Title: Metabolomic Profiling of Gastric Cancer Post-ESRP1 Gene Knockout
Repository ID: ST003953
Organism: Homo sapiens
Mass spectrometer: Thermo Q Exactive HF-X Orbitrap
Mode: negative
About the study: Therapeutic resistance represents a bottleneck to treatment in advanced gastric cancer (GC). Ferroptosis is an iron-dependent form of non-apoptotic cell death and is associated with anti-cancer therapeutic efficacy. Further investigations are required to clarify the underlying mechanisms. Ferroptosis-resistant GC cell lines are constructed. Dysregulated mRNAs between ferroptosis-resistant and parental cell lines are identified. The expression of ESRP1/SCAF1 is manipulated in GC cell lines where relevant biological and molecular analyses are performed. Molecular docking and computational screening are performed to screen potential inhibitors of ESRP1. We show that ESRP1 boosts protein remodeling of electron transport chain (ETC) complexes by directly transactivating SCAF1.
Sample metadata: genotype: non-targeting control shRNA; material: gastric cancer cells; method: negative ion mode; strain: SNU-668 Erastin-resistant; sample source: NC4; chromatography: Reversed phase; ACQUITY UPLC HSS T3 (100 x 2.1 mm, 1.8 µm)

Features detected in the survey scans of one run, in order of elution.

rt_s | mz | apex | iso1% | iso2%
105 | 222.0298 | 2.3e6 | 11 | 35
105 | 102.9557 | 3.8e6 | - | -
105 | 233.0620 | 4.7e5 | - | -
105 | 300.0464 | 3.3e5 | - | -
105 | 128.9585 | 1.4e6 | - | -
106 | 248.0327 | 9.2e5 | - | -
106 | 249.0490 | 4.2e5 | - | -
106 | 82.9708 | 8.1e5 | - | -
106 | 278.0518 | 7.9e5 | - | -
106 | 276.0850 | 7.2e5 | 15 | -
106 | 257.9942 | 5.2e5 | 21 | -
107 | 104.9528 | 1.3e6 | - | -
108 | 164.0334 | 2.9e5 | - | -
109 | 289.9443 | 3.5e5 | - | -
110 | 160.9346 | 4.0e5 | - | -
110 | 132.0292 | 1.2e6 | - | -
111 | 104.0342 | 9.5e5 | - | -
111 | 324.9128 | 4.6e5 | - | -
111 | 170.8324 | 4.2e5 | - | -
111 | 158.9777 | 2.0e6 | - | -
111 | 89.0073 | 6.8e5 | - | -
111 | 326.9099 | 4.1e5 | - | -
111 | 94.9239 | 2.7e6 | - | -
112 | 131.0452 | 1.4e6 | - | -
112 | 136.8907 | 4.0e5 | - | -
112 | 128.0343 | 1.4e6 | - | -
113 | 132.0292 | 1.6e6 | - | -
113 | 155.8646 | 6.5e5 | - | -
113 | 176.9352 | 3.2e5 | - | -
114 | 153.8677 | 1.1e6 | - | -
114 | 132.9453 | 1.1e6 | - | -
114 | 132.0292 | 1.6e6 | - | -
115 | 145.0609 | 9.9e5 | - | -
115 | 94.9240 | 2.2e6 | - | -
115 | 82.9708 | 8.0e5 | - | -
115 | 280.0351 | 3.1e5 | - | -
116 | 92.9270 | 2.7e6 | - | -
116 | 112.9848 | 2.6e6 | - | -
117 | 80.9738 | 1.9e6 | - | -
119 | 117.9276 | 6.2e5 | - | -
119 | 82.9708 | 8.1e5 | - | -
119 | 108.9008 | 5.6e5 | - | -
120 | 96.9515 | 3.8e5 | - | -
120 | 145.0609 | 5.9e5 | - | -
121 | 131.0816 | 7.8e5 | - | -
121 | 90.9859 | 6.0e5 | - | -
121 | 174.0400 | 4.4e5 | - | -
121 | 103.0389 | 6.3e5 | - | -
121 | 119.0339 | 3.4e5 | - | -
122 | 92.9269 | 2.1e6 | - | -
122 | 198.8078 | 4.9e5 | - | -
122 | 200.9206 | 3.7e5 | - | -
123 | 301.0563 | 4.7e5 | - | -
123 | 196.8107 | 4.1e5 | - | -
123 | 89.0266 | 3.5e5 | - | -
123 | 193.8149 | 1.0e6 | - | -
123 | 89.0382 | 7.2e5 | - | -
123 | 89.0069 | 6.0e5 | - | -
123 | 210.9495 | 3.5e5 | - | -
123 | 102.9557 | 1.3e6 | - | -
124 | 92.9269 | 2.0e6 | - | -
124 | 125.8721 | 4.3e5 | - | -
124 | 249.8657 | 3.2e5 | - | -
124 | 127.8692 | 3.0e5 | - | -
124 | 89.0392 | 7.8e5 | - | -
124 | 184.9435 | 3.4e5 | - | -
124 | 96.9867 | 3.1e5 | - | -
125 | 89.0250 | 4.9e5 | - | -
125 | 182.9464 | 4.6e5 | - | -
125 | 154.8976 | 3.2e5 | - | -
125 | 89.0201 | 3.4e5 | - | -
125 | 89.0071 | 6.1e5 | - | -
125 | 217.8828 | 2.9e5 | - | -
126 | 92.9269 | 1.9e6 | - | -
126 | 157.8621 | 1.5e6 | - | -
126 | 146.9695 | 4.9e5 | - | -
126 | 215.8858 | 1.5e6 | - | -
126 | 87.0077 | 7.0e5 | - | -
126 | 213.8887 | 2.3e6 | - | -
126 | 80.9738 | 1.7e6 | - | -
126 | 89.0081 | 7.9e5 | - | -
127 | 360.1409 | 6.7e5 | - | -
128 | 92.9269 | 1.7e6 | - | -
128 | 251.8627 | 3.0e5 | - | -
130 | 80.9738 | 1.5e6 | - | -
130 | 122.8931 | 8.0e5 | - | -
130 | 159.8592 | 1.1e6 | - | -
130 | 89.0074 | 7.8e5 | - | -
130 | 130.0867 | 1.7e6 | - | -
130 | 192.9753 | 6.1e5 | - | -
130 | 93.0068 | 5.7e5 | - | -
130 | 89.0276 | 3.1e5 | - | -
130 | 89.0250 | 5.5e5 | - | -
131 | 78.9579 | 2.4e6 | - | -
131 | 130.0863 | 1.9e6 | - | -
131 | 89.0082 | 7.4e5 | - | -
131 | 117.9276 | 5.8e5 | - | -
132 | 89.0201 | 3.4e5 | - | -
133 | 89.0385 | 7.5e5 | - | -
134 | 89.0387 | 7.2e5 | - | -
136 | 116.0706 | 5.3e5 | - | -
137 | 130.0863 | 1.8e6 | - | -
137 | 218.9818 | 3.3e5 | - | -
137 | 102.9557 | 1.2e6 | - | -
137 | 91.0181 | 5.7e5 | - | -
139 | 217.1189 | 3.8e5 | 14 | -
139 | 89.0393 | 6.8e5 | - | -
139 | 89.0201 | 3.0e5 | - | -
139 | 80.9738 | 1.2e6 | - | -
140 | 89.0380 | 5.5e5 | - | -
140 | 89.0080 | 6.5e5 | - | -
141 | 130.0863 | 2.0e6 | - | -
141 | 102.9557 | 1.2e6 | - | -
142 | 112.9845 | 3.6e6 | - | -
142 | 91.0182 | 6.2e5 | - | -
143 | 92.9269 | 1.1e6 | - | -
143 | 417.1621 | 9.9e5 | 20 | -
145 | 193.9260 | 3.1e5 | - | -
145 | 128.0343 | 1.3e6 | - | -
145 | 91.0188 | 6.6e5 | - | -
145 | 89.0391 | 6.2e5 | - | -
145 | 244.1299 | 3.3e5 | 15 | -
145 | 80.9737 | 1.1e6 | - | -
145 | 91.0044 | 6.0e5 | - | -
146 | 203.0042 | 7.6e5 | - | -
148 | 90.9993 | 3.1e5 | - | -
148 | 80.9738 | 1.1e6 | - | -
148 | 245.1140 | 7.8e5 | - | -
149 | 90.9993 | 3.1e5 | - | -
150 | 91.0046 | 6.2e5 | - | -
150 | 89.0388 | 6.1e5 | - | -
150 | 91.0181 | 5.8e5 | - | -
151 | 89.0391 | 5.5e5 | - | -
152 | 80.9738 | 1.0e6 | - | -
152 | 91.0182 | 6.2e5 | - | -
153 | 207.9306 | 8.2e5 | - | -
153 | 90.9869 | 6.0e5 | - | -
153 | 180.8989 | 3.0e5 | - | -
154 | 174.9553 | 1.6e6 | - | -
154 | 190.9277 | 5.8e5 | - | -
154 | 156.9984 | 4.8e5 | - | -
154 | 223.8483 | 4.5e5 | - | -
155 | 91.0041 | 5.8e5 | - | -
156 | 80.9737 | 1.1e6 | - | -
156 | 235.9257 | 5.4e5 | - | -
156 | 130.9826 | 7.9e5 | - | -
158 | 96.9685 | 3.2e6 | - | -
158 | 89.0073 | 5.3e5 | - | -
158 | 89.0380 | 5.2e5 | - | -
159 | 103.0390 | 7.9e5 | - | -
159 | 90.9994 | 2.9e5 | - | -
159 | 201.1238 | 3.9e5 | - | -
160 | 91.0041 | 5.8e5 | - | -
160 | 130.0863 | 1.6e6 | - | -
160 | 78.9579 | 6.1e5 | - | -
161 | 221.8512 | 4.6e5 | - | -
162 | 197.9017 | 4.4e5 | - | -
163 | 90.0266 | 1.1e6 | - | -
163 | 486.0539 | 3.1e5 | - | -
163 | 426.0682 | 3.0e5 | - | -
163 | 91.0047 | 6.9e5 | - | -
163 | 630.5770 | 4.6e5 | 62 | -
164 | 148.9488 | 3.6e6 | - | -
164 | 102.9557 | 1.3e6 | - | -
164 | 91.0187 | 6.7e5 | - | -
164 | 130.0863 | 1.9e6 | - | -
164 | 187.1081 | 1.2e6 | - | -
165 | 91.0051 | 4.5e5 | - | -
165 | 489.5702 | 3.7e5 | - | -
165 | 102.9557 | 1.2e6 | - | -
166 | 642.5839 | 5.0e5 | 39 | -
166 | 662.0945 | 3.4e5 | 52 | -
166 | 316.1510 | 4.8e5 | - | -
166 | 437.5815 | 3.0e5 | - | -
166 | 509.5729 | 4.3e5 | 45 | -
166 | 501.5759 | 3.0e5 | 49 | -
166 | 91.0045 | 6.8e5 | - | -
166 | 654.0970 | 3.4e5 | 76 | -
167 | 426.5597 | 5.2e5 | - | -
168 | 102.9557 | 1.2e6 | - | -
168 | 438.0730 | 5.3e5 | 48 | -
168 | 879.4102 | 2.9e5 | - | -
168 | 221.0927 | 1.8e6 | - | -
168 | 590.5939 | 5.7e5 | 48 | -
168 | 579.0800 | 5.7e5 | - | -
168 | 374.1564 | 3.5e5 | 26 | -
169 | 96.9685 | 2.6e6 | - | -
169 | 130.0863 | 2.1e6 | - | -
169 | 878.9087 | 4.1e5 | 45 | -
169 | 303.0600 | 3.7e5 | - | -
169 | 357.0887 | 1.7e6 | 14 | -
169 | 246.1173 | 6.0e5 | 17 | -
170 | 267.0961 | 8.8e5 | 14 | -
170 | 579.5729 | 3.7e5 | 38 | -
170 | 313.0890 | 3.6e5 | - | -
170 | 228.1066 | 3.1e5 | - | -
170 | 276.0618 | 3.3e5 | - | -
170 | 254.0798 | 4.3e5 | - | -
170 | 146.0813 | 2.9e5 | - | -
171 | 130.0863 | 2.2e6 | - | -
171 | 183.1132 | 3.1e5 | - | -
171 | 227.1033 | 2.3e6 | - | -
171 | 602.6014 | 2.9e5 | 54 | -
171 | 676.2686 | 2.8e5 | 35 | -
171 | 130.0863 | 2.4e6 | - | -
172 | 102.9557 | 1.3e6 | - | -
172 | 344.1822 | 4.5e5 | - | -
172 | 80.9738 | 1.2e6 | - | -
172 | 610.5973 | 3.0e5 | - | -
172 | 265.8507 | 2.8e5 | - | -
174 | 130.9826 | 9.6e5 | - | -
174 | 259.1298 | 8.8e5 | - | -
174 | 273.1091 | 1.6e6 | 15 | -
175 | 120.9538 | 5.6e5 | - | -
176 | 164.9264 | 6.9e5 | - | -
176 | 392.1570 | 5.7e5 | 18 | -
176 | 130.9826 | 1.0e6 | - | -
176 | 450.1622 | 5.6e5 | - | -
177 | 92.9269 | 1.3e6 | - | -
177 | 315.1672 | 6.8e5 | - | -
178 | 149.0268 | 8.3e5 | - | -
178 | 302.1354 | 3.3e5 | - | -
178 | 488.6971 | 3.0e5 | 50 | -
178 | 96.9685 | 2.2e6 | - | -
178 | 686.1404 | 2.6e6 | 24 | 9
178 | 80.9737 | 1.4e6 | - | -
178 | 130.9826 | 9.2e5 | - | -
178 | 359.1567 | 4.7e5 | - | -
179 | 96.9685 | 2.1e6 | - | -
179 | 92.9269 | 1.4e6 | - | -
179 | 91.0181 | 6.6e5 | - | -
179 | 117.0546 | 3.7e5 | - | -
179 | 334.1406 | 3.0e5 | - | -
179 | 80.9737 | 1.2e6 | - | -
179 | 128.8911 | 4.3e5 | - | -
179 | 225.8968 | 4.2e5 | - | -
179 | 176.0379 | 3.2e5 | - | -
180 | 96.9685 | 2.4e6 | - | -
180 | 209.8332 | 1.4e6 | - | -
181 | 229.1553 | 3.5e5 | - | -
181 | 120.9538 | 6.2e5 | - | -
181 | 187.8728 | 6.0e5 | - | -
181 | 215.8680 | 1.4e6 | - | -
181 | 78.9579 | 5.2e5 | - | -
181 | 358.1978 | 3.2e5 | 21 | -
181 | 96.9685 | 2.1e6 | - | -
182 | 382.5498 | 2.1e6 | 10 | -
182 | 96.9685 | 2.1e6 | - | -
182 | 244.1299 | 1.5e6 | 11 | -
182 | 102.9557 | 1.4e6 | - | -
183 | 203.8438 | 3.1e5 | - | -
183 | 130.9826 | 1.1e6 | - | -
183 | 166.9235 | 2.9e5 | - | -
184 | 96.9685 | 2.1e6 | - | -
184 | 383.0513 | 6.8e5 | - | -
184 | 90.9869 | 6.8e5 | - | -
184 | 80.9737 | 1.4e6 | - | -
184 | 272.9588 | 1.0e6 | - | -
184 | 226.9655 | 7.8e5 | - | -
184 | 90.9992 | 3.2e5 | - | -
185 | 177.8440 | 4.6e5 | - | -
185 | 163.8965 | 4.6e5 | - | -
185 | 458.1786 | 3.2e5 | - | -
185 | 102.9557 | 1.4e6 | - | -
185 | 178.9770 | 8.9e5 | - | -
185 | 159.9782 | 1.3e6 | - | -
185 | 152.9434 | 3.0e5 | - | -
185 | 217.8651 | 9.7e5 | - | -
185 | 316.1509 | 3.3e5 | - | -
185 | 139.9207 | 3.3e5 | - | -
186 | 382.0999 | 2.2e6 | 18 | -
186 | 371.1931 | 4.0e5 | - | -
186 | 221.8421 | 3.0e5 | - | -
186 | 120.9537 | 6.3e5 | - | -
186 | 332.1460 | 4.1e5 | - | -
186 | 132.8853 | 3.1e5 | - | -
186 | 80.9738 | 1.5e6 | - | -
186 | 157.9073 | 4.0e5 | - | -
187 | 128.0343 | 1.1e6 | - | -
187 | 91.0192 | 6.1e5 | - | -
187 | 274.1407 | 3.6e5 | - | -
187 | 80.9738 | 1.5e6 | - | -
187 | 211.0218 | 3.3e5 | - | -
187 | 216.9367 | 6.5e5 | - | -
187 | 145.0497 | 4.3e5 | - | -
188 | 255.8219 | 2.3e6 | - | -
188 | 862.3803 | 3.9e5 | 34 | -
188 | 138.9200 | 2.6e6 | - | -
188 | 128.8911 | 6.2e5 | 17 | -
188 | 259.8160 | 8.0e5 | - | -
188 | 415.2306 | 1.2e6 | 22 | -
189 | 155.9102 | 4.6e5 | 18 | -
189 | 160.9752 | 1.5e6 | - | -
189 | 110.9250 | 5.3e5 | - | -
189 | 179.8410 | 4.7e5 | - | -
189 | 189.8699 | 4.2e5 | - | -
189 | 112.9221 | 4.0e5 | - | -
189 | 278.1144 | 7.7e5 | 16 | -
189 | 120.9538 | 7.6e5 | 16 | 42
189 | 130.8882 | 6.3e5 | - | -
189 | 254.8982 | 5.7e5 | 29 | -
189 | 165.9391 | 5.5e5 | 19 | -
189 | 219.8449 | 4.3e5 | - | -
189 | 257.8189 | 2.3e6 | - | -
189 | 140.9171 | 1.9e6 | 13 | 27
189 | 252.9010 | 6.0e5 | - | -
189 | 175.9679 | 5.6e5 | 17 | -
189 | 182.9294 | 3.3e5 | - | -
189 | 360.1410 | 3.2e5 | - | -
189 | 274.9561 | 3.1e5 | - | -
189 | 298.1405 | 3.1e5 | - | -
190 | 262.9299 | 8.7e5 | - | -
190 | 90.9862 | 7.3e5 | - | -
190 | 171.0113 | 6.4e5 | - | -
190 | 96.9685 | 2.0e6 | - | -
190 | 373.1722 | 5.4e5 | - | -
190 | 264.9272 | 5.0e5 | - | -
190 | 747.3537 | 7.4e5 | 35 | -
190 | 91.0194 | 4.7e5 | - | -
191 | 92.9269 | 1.6e6 | - | -
191 | 336.1199 | 1.2e6 | 18 | -
191 | 221.0927 | 5.8e5 | 14 | -
192 | 392.1572 | 3.9e5 | - | -
192 | 229.1554 | 3.2e5 | - | -
192 | 163.8394 | 1.2e6 | - | -
192 | 165.8365 | 1.1e6 | - | -
192 | 167.8334 | 2.9e5 | - | -
192 | 335.1358 | 6.7e5 | 18 | -
193 | 116.0495 | 1.7e6 | - | -
193 | 317.0626 | 2.8e6 | 21 | 14
193 | 307.0339 | 2.0e6 | 20 | 48
193 | 271.0699 | 1.8e6 | 16 | -
193 | 261.0410 | 1.8e6 | 11 | 33
193 | 297.0051 | 1.1e6 | 23 | 75
193 | 465.1176 | 9.8e5 | 36 | 46
193 | 142.0653 | 6.1e5 | - | -
193 | 429.1537 | 3.7e5 | 27 | -
193 | 239.0589 | 7.7e5 | - | -
193 | 363.9239 | 5.7e5 | 17 | 96
193 | 475.1464 | 4.9e5 | 29 | -
193 | 89.0081 | 4.7e5 | - | -
193 | 249.0878 | 3.9e5 | - | -
193 | 407.1719 | 3.5e5 | 36 | -
193 | 277.0148 | 3.5e5 | - | -
193 | 92.9269 | 2.0e6 | - | -
193 | 356.1822 | 3.3e5 | - | -
194 | 119.9459 | 1.4e6 | - | -
194 | 227.1033 | 2.0e6 | 13 | -
194 | 460.0680 | 1.2e6 | 36 | 87
194 | 235.1084 | 2.8e5 | - | -
195 | 112.9845 | 2.7e6 | - | -
195 | 470.0964 | 5.8e5 | 40 | 59
195 | 259.0756 | 4.6e5 | - | -
195 | 199.0292 | 3.2e5 | - | -
195 | 424.1040 | 2.9e5 | - | -
195 | 367.0367 | 7.4e5 | - | -
195 | 331.0602 | 6.8e5 | - | -
195 | 146.9650 | 1.7e6 | - | -
195 | 151.0252 | 1.7e6 | 8 | -
195 | 279.0387 | 9.1e5 | - | -
195 | 117.0183 | 6.3e5 | - | -
195 | 319.0965 | 3.7e5 | - | -
196 | 200.0794 | 5.7e5 | - | -
196 | 302.1353 | 5.2e5 | - | -
196 | 160.9346 | 4.5e5 | - | -
196 | 135.8938 | 3.8e5 | - | -
196 | 623.1307 | 3.2e5 | 57 | 96
196 | 132.9224 | 3.0e5 | - | -
196 | 457.0150 | 3.5e6 | 30 | 40
196 | 162.0552 | 3.4e6 | 9 | -
196 | 455.0180 | 3.1e6 | 32 | -
196 | 465.0466 | 2.8e6 | 37 | 83
196 | 419.0541 | 1.4e6 | - | -
196 | 421.0510 | 9.0e5 | 21 | 19
196 | 397.0720 | 7.6e5 | 20 | 75
196 | 199.0295 | 6.2e5 | - | -
196 | 271.9652 | 4.8e5 | - | -
196 | 327.8987 | 3.8e5 | - | -
196 | 281.0357 | 3.6e5 | - | -
196 | 99.9247 | 3.2e5 | - | -
196 | 187.0605 | 2.9e5 | - | -
196 | 134.8936 | 3.0e6 | - | -
196 | 244.0379 | 1.8e6 | 15 | 39
196 | 325.9021 | 1.3e6 | - | -
196 | 128.0343 | 1.3e6 | - | -
196 | 115.9196 | 1.2e6 | - | -
196 | 618.0810 | 1.1e6 | 42 | -
196 | 313.0149 | 8.4e5 | - | -
196 | 469.0408 | 6.0e5 | - | -
196 | 328.1874 | 5.6e5 | - | -
196 | 280.9550 | 4.4e5 | - | -
196 | 330.8973 | 3.7e5 | - | -
196 | 482.0370 | 3.0e5 | - | -
197 | 620.0783 | 1.3e6 | 36 | 45
197 | 226.0306 | 1.3e6 | 9 | 39
197 | 142.0500 | 1.3e6 | - | -
197 | 148.0428 | 1.2e6 | - | -
197 | 122.8931 | 8.3e5 | - | -
197 | 305.9782 | 6.8e5 | - | -
197 | 327.9903 | 4.1e5 | - | -
